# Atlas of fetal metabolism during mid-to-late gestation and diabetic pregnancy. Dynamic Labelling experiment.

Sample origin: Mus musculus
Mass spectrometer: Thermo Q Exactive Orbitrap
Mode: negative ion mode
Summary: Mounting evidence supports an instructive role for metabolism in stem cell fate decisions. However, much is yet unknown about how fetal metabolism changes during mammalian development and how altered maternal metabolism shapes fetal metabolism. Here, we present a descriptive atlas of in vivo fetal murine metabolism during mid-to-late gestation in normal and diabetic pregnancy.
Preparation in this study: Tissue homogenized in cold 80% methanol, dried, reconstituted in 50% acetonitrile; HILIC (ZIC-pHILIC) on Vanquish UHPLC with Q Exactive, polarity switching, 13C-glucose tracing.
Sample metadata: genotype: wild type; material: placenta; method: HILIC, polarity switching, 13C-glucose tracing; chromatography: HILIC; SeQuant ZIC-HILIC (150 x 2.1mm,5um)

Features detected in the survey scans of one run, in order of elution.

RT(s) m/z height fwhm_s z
329 133.013 8.5e4 37 -
329 277.085 8.0e4 24 -
329 163.023 6.1e4 20 -
329 308.012 4.6e4 14 -
329 214.107 4.3e4 27 -
329 262.871 3.7e4 27 -
329 143.045 3.7e4 20 -
329 136.876 3.2e4 14 -
329 156.951 3.2e4 37 -
329 138.874 3.2e4 14 -
329 139.032 2.2e4 17 -
329 174.112 1.7e4 20 -
329 157.097 1.5e4 14 -
332 242.040 8.7e4 14 -
332 119.049 7.2e4 17 -
332 180.074 5.1e4 14 -
332 391.153 4.8e4 14 -
332 233.077 4.1e4 20 -
332 180.059 4.0e4 20 -
332 443.123 3.8e4 30 -
332 180.925 3.8e4 34 -
332 348.086 3.5e4 24 -
332 141.979 3.2e4 14 -
332 306.076 2.5e4 77 -
332 196.899 2.2e4 20 -
332 264.868 1.7e4 20 -
332 175.012 1.7e4 40 -
332 160.060 1.4e4 20 -
332 74.989 1.2e4 116 -
335 164.037 1.4e5 13 -
335 253.998 9.4e4 13 -
335 240.021 8.8e4 13 -
335 194.067 6.9e4 20 -
335 269.054 5.7e4 13 -
335 268.105 2.0e4 17 -
335 214.865 1.8e4 20 -
335 96.991 1.1e4 62 -
339 187.108 1.5e5 13 -
339 245.113 8.1e4 23 -
339 226.038 6.3e4 50 -
